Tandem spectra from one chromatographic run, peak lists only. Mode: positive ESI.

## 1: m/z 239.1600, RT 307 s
105.0328	46
123.0804	14
139.0801	6
163.0739	100
164.0771	23
166.0701	6
175.1479	5
191.1036	6
194.1047	11
239.1601	40

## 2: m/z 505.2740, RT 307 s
103.0541	6
265.1406	6
267.1551	7
317.1700	13
449.3171	6
469.2778	6
469.3211	8
471.2610	6
503.2927	12
505.2746	100

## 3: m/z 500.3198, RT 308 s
107.0828	18
121.0960	15
195.1005	23
261.1089	37
277.1785	26
295.1903	100
296.1899	18
497.1784	74
498.1778	45
500.3203	20

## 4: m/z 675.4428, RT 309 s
105.0336	16
209.1126	15
227.1303	13
337.1001	20
365.1344	48
415.2065	18
437.1914	100
438.1978	22
639.4210	22
657.4379	13

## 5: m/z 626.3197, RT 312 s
109.1038	15
143.1072	9
283.1497	14
365.1295	11
437.2076	11
573.3570	11
575.3600	9
623.2900	11
623.3491	13
626.3203	100

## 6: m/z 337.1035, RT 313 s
137.0974	4
149.1367	4
173.1331	4
207.1765	5
213.0467	4
259.1667	6
282.0817	4
320.1891	6
335.2190	53
337.1037	100

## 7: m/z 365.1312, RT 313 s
141.0692	4
238.1015	3
243.0954	7
249.1499	4
275.2009	11
315.1927	3
329.2746	4
345.3506	4
363.2150	4
365.1355	100

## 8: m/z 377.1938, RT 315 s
105.0340	10
177.0923	22
178.0947	13
185.1349	9
201.1483	15
302.1680	11
357.2212	17
365.2024	9
375.2418	15
377.1931	100

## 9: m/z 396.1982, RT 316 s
101.0605	7
105.0325	20
106.0353	10
123.0419	9
177.0901	100
178.0931	18
201.1127	20
273.1684	13
274.1753	6
377.1888	12

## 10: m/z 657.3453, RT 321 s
149.0586	16
227.1270	19
228.1304	27
325.1974	13
337.1041	56
338.1057	97
339.1086	100
340.1108	39
469.2372	14
639.3351	16

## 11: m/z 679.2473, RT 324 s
105.0682	4
149.0587	3
337.1036	42
338.1049	11
353.0730	3
365.1360	100
366.1386	15
367.1414	4
659.4138	3
677.3832	5

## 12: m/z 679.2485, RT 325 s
336.0846	5
337.1025	46
338.1064	17
339.1078	5
365.1346	100
365.1927	5
365.2354	6
366.1386	27
367.1419	9
660.4700	5

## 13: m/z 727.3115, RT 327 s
105.0695	9
107.0826	9
121.1004	9
133.1006	9
225.1610	12
411.2344	58
412.2404	14
646.3062	11
725.4080	15
727.3168	100

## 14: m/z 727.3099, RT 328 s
209.1120	8
225.1603	7
227.1232	14
413.2143	7
693.4425	8
695.4056	7
707.4413	7
724.4369	9
725.4014	9
727.3129	100

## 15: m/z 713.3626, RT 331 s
111.0401	10
133.0991	15
227.1255	10
245.1371	10
327.1961	10
337.1008	9
441.2071	10
694.4031	9
711.4236	14
713.3685	100

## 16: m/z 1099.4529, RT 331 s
193.0977	11
203.0790	11
619.2850	11
739.3336	17
799.3473	16
800.3503	11
859.3739	13
1095.5055	13
1096.5450	13
1099.4525	100

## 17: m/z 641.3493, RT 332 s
227.1268	100
397.2203	39
398.2217	32
415.2307	26
416.2308	29
453.2473	75
454.2505	28
623.3357	64
624.3452	38
639.3290	25

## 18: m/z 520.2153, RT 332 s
105.0343	21
124.9982	17
149.0587	100
184.0727	51
193.0860	23
293.0995	57
337.1256	20
500.3224	26
505.3441	16
517.2972	20

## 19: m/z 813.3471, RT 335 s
105.0742	11
123.0804	8
151.1099	8
181.1037	9
196.1211	12
251.1786	18
777.4402	9
811.4125	9
811.4645	9
813.3519	100

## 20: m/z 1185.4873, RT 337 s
765.3420	14
825.3694	10
885.3963	18
886.4069	11
945.4156	10
1005.4182	23
1065.4478	33
1125.4438	14
1182.5411	12
1185.4897	100

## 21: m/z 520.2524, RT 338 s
105.0325	40
117.0904	35
118.0958	14
125.0002	20
149.0232	21
163.0739	100
164.0797	13
184.0773	17
221.1147	13
277.2067	10

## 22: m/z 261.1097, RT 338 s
113.0604	7
119.0882	6
124.0278	7
125.0929	7
189.1258	7
207.1355	7
209.1508	16
242.1249	7
244.2114	7
261.1079	100

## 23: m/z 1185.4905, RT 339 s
443.2604	11
503.2747	10
563.3003	11
825.3733	20
885.3811	12
945.4067	10
1005.4236	17
1065.4619	11
1181.5221	19
1185.4911	100

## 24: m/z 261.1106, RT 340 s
153.0885	5
165.0905	6
191.1412	5
198.1932	5
225.1821	5
227.1315	6
227.1645	10
228.0043	6
243.1530	7
261.1092	100

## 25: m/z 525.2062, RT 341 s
125.0973	13
189.0946	10
191.1066	10
209.1573	10
337.0996	10
471.3434	9
505.3454	10
509.3611	10
523.2300	12
525.2078	100

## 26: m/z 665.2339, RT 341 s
109.0982	11
337.1026	66
351.1178	100
352.1211	23
353.1269	12
647.4078	10
651.3876	11
663.3377	16
663.3659	11
663.4120	16

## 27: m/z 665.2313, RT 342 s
143.1096	10
149.0965	6
227.1286	7
337.1053	40
338.1072	33
351.1192	100
352.1229	43
365.1299	7
501.2878	7
631.3974	8

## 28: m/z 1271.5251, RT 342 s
155.0851	15
791.3585	17
1031.4449	14
1091.4769	17
1092.4646	14
1093.4664	14
1151.4694	17
1211.5063	19
1267.5833	14
1271.5300	100

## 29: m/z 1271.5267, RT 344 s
649.3290	11
971.4209	11
1031.4395	14
1091.4650	17
1151.4829	18
1152.4952	21
1211.5140	13
1212.5024	11
1268.5713	11
1271.5275	100

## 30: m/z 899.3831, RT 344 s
105.0721	12
131.0853	9
209.1287	8
211.1472	8
221.1329	7
277.1925	10
579.2862	8
659.2958	7
895.4398	9
899.3865	100

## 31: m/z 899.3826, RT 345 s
105.0680	12
129.0682	12
145.0988	15
209.1347	11
223.1520	12
277.1920	13
849.8409	11
879.5505	11
897.5171	19
899.3845	100

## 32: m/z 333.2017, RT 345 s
105.0324	24
148.9595	4
149.0587	100
150.0606	13
151.0609	4
175.8538	4
314.0746	4
324.1644	4
331.1857	9
333.2018	31

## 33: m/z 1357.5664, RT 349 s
937.4189	16
1118.4945	16
1177.4998	21
1178.4996	19
1237.5374	33
1238.5254	19
1297.5457	63
1298.5596	26
1354.6243	19
1357.5616	100

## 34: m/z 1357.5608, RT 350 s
435.2700	13
1057.4713	13
1177.4951	18
1237.5334	26
1238.5165	17
1297.5431	38
1298.5408	21
1353.6122	22
1354.6262	14
1357.5692	100

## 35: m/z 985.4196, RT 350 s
119.0831	9
207.1151	9
221.1254	8
249.1628	10
363.2289	14
364.2319	12
567.2665	9
671.4456	12
982.4671	9
985.4246	100

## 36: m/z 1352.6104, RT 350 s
169.0955	27
245.1331	23
615.3397	26
1117.4652	25
1177.5127	28
1237.5153	37
1238.5430	49
1297.5365	27
1298.5643	32
1352.6075	100

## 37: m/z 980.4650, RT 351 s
91.0537	41
95.0851	37
105.0709	33
155.0858	36
221.1274	34
304.2107	30
363.2325	41
671.4387	32
903.4219	73
980.4587	100

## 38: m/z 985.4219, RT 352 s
107.0821	6
141.0663	6
293.2085	6
303.2169	6
363.2350	8
423.2522	6
671.4582	6
687.3286	7
981.4791	7
985.4255	100

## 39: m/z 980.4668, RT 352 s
169.1019	53
209.1288	38
223.1503	24
261.1643	25
397.1722	26
565.2680	60
604.3273	32
903.4203	48
904.4026	48
980.4698	100

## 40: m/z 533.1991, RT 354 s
105.0332	22
163.0739	13
359.0811	3
362.1272	100
363.1295	13
364.1257	4
399.1117	4
503.1367	29
504.1386	10
521.1458	4

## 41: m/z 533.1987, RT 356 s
105.0336	16
163.0741	21
341.0661	6
362.1262	100
363.1273	10
399.1130	6
503.1369	18
504.1373	11
531.2942	6
531.3646	11

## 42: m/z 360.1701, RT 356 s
105.0330	44
106.0359	7
163.0747	100
164.0770	17
301.1591	2

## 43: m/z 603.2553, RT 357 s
149.0606	11
245.1306	10
259.0927	12
261.1091	69
262.1080	12
337.1004	19
357.2307	10
365.1321	100
366.1393	30
601.3625	12

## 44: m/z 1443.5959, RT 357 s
1083.4816	12
1263.5310	12
1265.5381	13
1324.5668	25
1325.5715	12
1326.5759	12
1383.5919	36
1384.5906	23
1385.5909	14
1443.6039	100

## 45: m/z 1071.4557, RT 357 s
208.1171	6
389.2389	11
651.3110	9
699.4495	8
711.3297	9
771.3480	10
832.3739	6
891.3922	9
1068.5109	11
1071.4646	100

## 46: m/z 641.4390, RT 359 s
95.0855	25
125.0930	34
137.1320	40
211.1154	27
229.1565	23
447.2888	22
605.4158	38
623.4301	100
625.4382	33
641.4387	42

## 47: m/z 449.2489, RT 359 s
105.0329	21
106.0363	9
149.0591	41
150.0611	17
153.1329	11
163.0738	100
228.0915	9
384.2438	10
447.3084	10
449.2515	41

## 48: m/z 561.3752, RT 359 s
131.0709	11
133.0854	12
261.1113	9
277.2202	11
363.1927	9
365.1331	13
406.3137	12
523.3179	10
552.8582	17
561.3792	100

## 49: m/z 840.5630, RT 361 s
125.0928	8
233.1876	13
257.1889	14
304.6785	7
337.0999	9
365.1365	12
431.2423	11
780.5079	8
823.5400	18
840.5641	100

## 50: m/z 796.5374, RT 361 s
107.0870	7
135.0840	7
211.1587	5
227.1281	7
233.1866	7
451.3030	8
779.5211	10
780.5170	10
793.4010	7
796.5416	100

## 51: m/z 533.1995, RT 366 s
105.0328	14
163.0746	8
362.1272	100
363.1311	8
381.1009	5
399.1111	12
503.1375	13
504.1412	3
521.1454	3

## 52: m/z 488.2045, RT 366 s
105.0342	10
177.0913	7
226.0851	8
257.0694	13
275.0796	12
317.1320	100
318.1352	9
319.1307	5
457.1740	19
458.1763	7

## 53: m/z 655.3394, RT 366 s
105.0332	21
111.0430	22
163.0738	22
177.0910	100
273.1687	35
377.1929	39
401.2157	59
473.2743	17
577.2990	18
596.3156	17

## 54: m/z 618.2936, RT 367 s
105.0313	7
111.0417	5
177.0888	12
257.0682	6
317.1294	13
362.1204	5
365.1339	6
403.2260	7
597.3676	6
618.2972	100

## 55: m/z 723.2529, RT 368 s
227.1323	2
362.1275	2
381.1100	100
382.1122	33
383.1087	14
415.2369	2

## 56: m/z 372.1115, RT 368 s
105.0332	55
106.0371	17
163.0739	100
164.0788	28
309.0910	14
333.1823	6
353.2704	7
369.3286	6
370.1116	61
372.1137	20

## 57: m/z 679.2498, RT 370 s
337.1037	38
338.1061	6
365.1358	100
366.1399	27
367.1442	4

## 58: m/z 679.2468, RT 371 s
223.1282	3
228.1303	3
337.1046	57
338.1082	8
365.1361	100
366.1368	31
367.1432	7
367.2425	3
627.4066	3
677.4114	5

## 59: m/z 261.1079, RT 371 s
105.0680	7
128.9850	8
133.1020	8
151.1098	7
203.1904	7
225.1134	7
231.0796	9
245.2176	15
259.0896	13
261.1088	100

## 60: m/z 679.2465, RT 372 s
125.0939	3
147.0776	4
337.1040	56
338.1051	17
365.1346	100
366.1378	39
366.1925	4
367.1337	7
677.4121	5
677.4348	6

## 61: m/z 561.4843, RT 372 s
95.0863	10
107.0849	10
109.1014	10
131.0843	8
276.1956	8
345.2039	9
365.1321	8
540.3315	8
559.3270	8
561.4848	100

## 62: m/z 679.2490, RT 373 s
105.0321	4
227.1267	4
337.1020	56
338.1080	9
361.2313	3
365.1354	100
366.1396	31
367.1418	5
676.4587	3
677.4258	5

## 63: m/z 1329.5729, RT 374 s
105.0640	13
359.2174	10
647.3520	10
1149.5173	14
1150.5291	11
1209.5308	12
1210.5221	12
1269.5508	37
1270.5587	32
1329.5709	100

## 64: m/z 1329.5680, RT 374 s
1089.4570	19
1089.4969	13
1149.5092	14
1150.5120	14
1209.5459	35
1210.5413	15
1269.5417	29
1270.5532	22
1325.6129	13
1329.5742	100

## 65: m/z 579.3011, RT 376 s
145.1001	8
149.0882	9
267.1567	15
301.1390	100
302.1436	23
365.1320	13
425.3343	11
433.3177	8
576.3454	8
577.3459	22

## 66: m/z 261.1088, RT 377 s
135.0751	7
143.1025	7
149.1246	7
204.9818	8
209.1544	11
217.0379	7
225.1464	12
225.1822	7
259.0889	16
261.1082	100

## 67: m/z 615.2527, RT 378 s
131.0854	6
227.1994	9
319.2280	8
337.1038	100
338.1058	22
371.2387	6
425.3042	7
595.4010	16
596.4080	10
613.4070	7

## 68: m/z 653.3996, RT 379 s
157.1194	7
227.1285	10
315.2032	8
337.1029	100
338.1080	19
351.2314	12
359.2202	9
635.4094	8
651.3919	8
653.3954	36

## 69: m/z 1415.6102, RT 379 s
553.3281	18
863.4135	15
1235.5508	17
1295.5621	26
1355.5950	46
1356.5807	39
1357.5839	28
1412.6788	18
1413.6611	15
1415.6116	100

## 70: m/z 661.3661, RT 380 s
163.0735	11
171.1013	7
173.1331	6
227.1269	9
261.1867	7
337.1079	7
365.1361	100
366.1371	26
367.1415	8
659.3752	13

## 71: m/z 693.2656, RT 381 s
163.0766	10
163.1065	14
254.1436	10
335.1812	13
337.0996	61
338.1050	20
379.1510	100
380.1524	15
381.1615	12
685.3542	12

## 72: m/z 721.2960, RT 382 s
105.0343	20
177.0902	24
201.1086	21
365.1343	84
366.1416	32
377.1987	20
379.1500	100
380.1534	18
401.2121	30
577.2983	19

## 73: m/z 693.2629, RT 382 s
184.0706	7
193.1513	8
337.1033	25
338.1094	12
379.1508	100
380.1544	13
381.1060	11
690.4922	8
691.3967	17
691.4390	8

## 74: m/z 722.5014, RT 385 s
184.0711	33
227.1340	11
255.1701	10
365.1367	60
366.1379	15
379.1524	100
380.1520	21
381.1092	11
705.4824	18
722.5020	39

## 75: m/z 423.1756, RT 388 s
119.0872	6
133.0904	3
148.1185	3
208.0356	3
212.1188	4
243.1651	3
336.1825	3
420.2767	4
421.2875	6
423.1756	100

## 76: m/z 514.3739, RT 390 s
177.1107	12
327.2453	11
497.3492	17
505.8657	38
506.3601	25
506.8626	18
508.3393	18
512.3237	11
512.8220	17
514.3754	100

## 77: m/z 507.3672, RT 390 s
217.1444	11
476.8376	15
479.8106	14
498.8507	30
499.3618	22
501.3354	12
505.2555	12
505.3441	12
505.8609	45
507.3639	100

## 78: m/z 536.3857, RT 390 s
177.1064	17
227.1233	19
261.1096	15
365.1299	23
506.3722	17
527.8749	28
528.3796	51
530.3502	15
534.3574	15
536.3874	100

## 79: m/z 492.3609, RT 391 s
395.2209	24
462.3335	19
483.8472	79
484.3488	96
484.8524	38
485.3603	21
486.3316	40
486.8297	54
490.3109	18
492.3605	100

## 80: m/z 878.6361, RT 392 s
117.0890	4
125.0951	4
133.0840	3
315.2908	4
435.1862	3
678.4496	3
861.6110	7
862.6357	5
875.4991	3
878.6415	100

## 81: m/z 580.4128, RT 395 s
134.0926	10
163.0736	8
265.1652	9
337.1008	13
361.1255	26
549.8901	8
571.9034	12
572.4031	9
577.3284	8
580.4161	100

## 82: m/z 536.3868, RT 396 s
133.0850	10
177.1113	8
337.1051	8
437.2747	6
527.8735	27
528.3778	17
528.8811	6
530.3561	8
530.8643	8
536.3871	100

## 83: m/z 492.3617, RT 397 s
133.0365	13
177.0477	12
384.0985	12
475.1705	10
483.6760	100
484.1789	41
484.6826	14
486.1541	23
486.6560	18
489.1905	11

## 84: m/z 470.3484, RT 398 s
132.9910	23
372.9518	17
451.0419	44
452.0433	18
461.5086	100
462.0091	48
462.5068	14
463.9853	31
464.4846	21
468.0558	86

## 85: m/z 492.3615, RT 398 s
132.9924	9
176.9877	10
264.9793	10
483.5079	100
484.0098	51
484.5102	18
485.9844	25
486.4840	10
488.9706	16
489.0158	12

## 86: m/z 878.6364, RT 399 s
133.0379	51
221.0600	35
277.0403	22
293.1048	29
336.9846	27
580.1442	22
817.2919	39
861.3063	100
862.3043	65
871.9933	23

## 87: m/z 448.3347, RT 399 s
133.0389	9
340.0880	14
351.0735	23
431.1601	8
439.6651	100
440.1668	34
442.1447	40
443.1440	8
445.1811	21
445.2097	9

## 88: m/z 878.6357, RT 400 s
125.0975	4
151.0741	4
315.2797	3
781.5295	3
861.6100	6
862.6157	4
874.4650	3
875.5232	7
876.5104	4
878.6424	100

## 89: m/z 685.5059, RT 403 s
133.0849	71
177.1114	40
221.1330	26
271.2607	20
315.2871	28
325.1994	19
353.2206	20
503.3026	62
504.3068	20
685.5085	100

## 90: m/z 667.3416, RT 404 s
105.0323	5
227.1226	4
325.1977	85
326.1996	13
365.1355	100
366.1368	26
367.2088	5
663.4652	52
664.4683	95
665.4721	38

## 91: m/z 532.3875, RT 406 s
133.1045	2
135.0891	2
146.0213	2
217.1173	3
286.1234	2
384.2518	2
419.7319	2
512.4243	2
529.4421	4
532.3895	100

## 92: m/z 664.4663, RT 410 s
107.0859	3
163.0724	5
184.0717	4
325.1970	3
365.1341	9
366.1244	4
660.5120	4
661.5165	7
662.0647	3
664.4662	100

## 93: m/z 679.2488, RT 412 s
227.1257	6
234.1545	5
337.1065	60
338.1053	17
339.1014	6
365.1351	100
366.1384	28
367.1409	13
676.4504	5
677.4190	7

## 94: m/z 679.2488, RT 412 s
125.0574	6
159.1196	6
227.1288	13
337.1045	78
338.1082	15
365.1350	100
366.1381	30
367.1378	10
483.3672	5
677.4728	16

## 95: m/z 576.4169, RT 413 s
107.0920	5
147.1116	6
157.1171	5
233.0748	7
261.1111	7
337.1001	16
365.1306	22
413.3788	13
573.4703	10
576.4164	100

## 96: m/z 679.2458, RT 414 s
122.0827	5
245.1361	6
337.1009	44
338.1048	11
365.1361	100
366.1390	15
435.3315	5
624.4433	5
677.4343	7
677.4731	7

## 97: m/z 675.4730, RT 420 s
133.0860	9
163.0730	7
205.1213	5
337.1035	59
338.1066	10
365.1353	100
366.1405	12
659.4592	7
673.4356	9
675.4750	38

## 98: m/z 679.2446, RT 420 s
337.1038	58
338.1083	12
347.2561	5
365.1339	100
365.2024	5
366.1367	29
569.3432	5
676.9734	8
677.4102	10
677.4658	4

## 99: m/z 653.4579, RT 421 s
133.0880	6
177.1085	9
337.1037	100
338.1088	23
339.1055	9
365.1336	4
366.1339	4
427.2896	5
651.4326	5
653.4617	38

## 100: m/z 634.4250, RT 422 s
177.1138	30
337.1035	23
409.1317	21
551.3005	22
631.2486	37
631.4550	99
631.9531	100
632.2420	34
632.4417	61
634.4290	71

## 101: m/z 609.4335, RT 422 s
105.0317	11
133.0858	16
163.0749	48
221.1155	20
267.1530	12
395.3691	46
396.3690	13
531.3883	12
600.9194	22
609.4352	100

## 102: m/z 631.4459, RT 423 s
189.0140	4
261.1070	41
262.1110	5
337.1008	5
409.1230	27
410.1299	8
507.1983	14
508.1958	4
629.2341	100
631.4470	14

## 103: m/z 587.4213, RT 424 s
113.0583	6
117.0882	6
133.0855	15
177.1123	7
377.2057	7
578.9144	18
579.4115	33
579.9133	8
585.3811	6
587.4216	100

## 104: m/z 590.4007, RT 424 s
102.0663	11
133.0851	20
337.0977	15
365.1389	12
578.9067	29
579.4095	13
587.4261	100
587.9208	88
588.4260	53
590.4013	53

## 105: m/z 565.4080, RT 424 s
133.0849	8
177.1064	5
295.6853	4
365.1296	5
556.8931	18
557.4013	16
557.8942	8
559.3735	4
559.8732	7
565.4092	100

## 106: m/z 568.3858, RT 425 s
133.0855	18
177.1090	20
556.9006	20
557.3921	33
557.9033	16
559.3732	27
565.4068	66
565.9091	100
566.4125	34
568.3910	94

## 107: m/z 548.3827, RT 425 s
265.1684	11
337.1035	30
338.1035	11
450.2735	12
537.3615	18
538.3654	9
545.3489	16
545.8738	100
546.3775	53
546.8776	27

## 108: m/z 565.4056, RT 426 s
133.0845	18
177.1123	17
277.1779	17
527.3800	17
534.8859	27
556.8923	32
557.3917	20
563.3591	19
563.3868	19
565.4100	100

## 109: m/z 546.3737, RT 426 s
133.0826	11
337.1030	13
534.8815	14
535.3834	22
537.3584	13
537.8589	13
543.3966	64
543.8972	100
544.3998	28
546.3751	54

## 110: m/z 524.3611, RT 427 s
133.0849	24
512.8677	50
513.3710	28
513.8723	15
515.3441	40
515.8479	20
521.3839	100
521.8848	74
522.3884	43
524.3625	83

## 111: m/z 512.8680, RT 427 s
133.0856	36
177.1117	17
285.2761	16
327.7718	15
329.3032	15
371.7817	14
414.7550	41
415.2657	21
504.3610	15
512.8696	100

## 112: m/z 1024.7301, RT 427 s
97.0687	9
215.1294	10
227.0626	11
245.1224	12
281.1407	10
322.1915	9
380.2127	9
467.2345	9
502.3492	9
1024.7338	100

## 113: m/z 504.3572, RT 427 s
177.1098	9
285.2755	12
395.2286	9
406.2519	10
493.3369	24
493.8360	19
494.3392	12
501.8483	100
502.3483	56
502.8537	21

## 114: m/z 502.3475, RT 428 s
490.8572	52
491.3602	74
491.8621	34
493.3342	59
493.8380	36
494.3397	15
499.3705	78
499.8719	79
500.3737	30
502.3477	100

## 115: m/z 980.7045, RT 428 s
135.1005	6
223.1492	7
345.2104	7
347.1821	6
365.1362	7
383.1961	6
535.3566	8
810.8530	6
963.6748	10
980.7100	100

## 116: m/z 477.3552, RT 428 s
133.0844	11
370.7353	11
373.2094	10
459.2872	10
468.8429	100
469.3452	42
469.8420	25
471.3210	46
471.8205	19
477.3579	48

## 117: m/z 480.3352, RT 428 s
370.7360	22
468.8462	68
469.3461	100
471.3217	74
471.8216	65
472.3303	26
477.3568	37
477.8582	44
478.3604	26
480.3383	76

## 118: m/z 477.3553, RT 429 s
133.0843	16
362.2235	12
370.7329	26
373.2092	13
468.8456	77
469.3453	64
469.8475	29
471.3219	41
471.8245	12
477.3567	100

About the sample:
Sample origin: Homo sapiens
MS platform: maXis
Study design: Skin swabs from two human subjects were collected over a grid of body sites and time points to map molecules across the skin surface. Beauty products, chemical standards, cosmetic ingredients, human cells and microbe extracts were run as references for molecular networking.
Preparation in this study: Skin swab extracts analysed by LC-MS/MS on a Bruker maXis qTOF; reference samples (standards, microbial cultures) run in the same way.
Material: skin swab
Dataset: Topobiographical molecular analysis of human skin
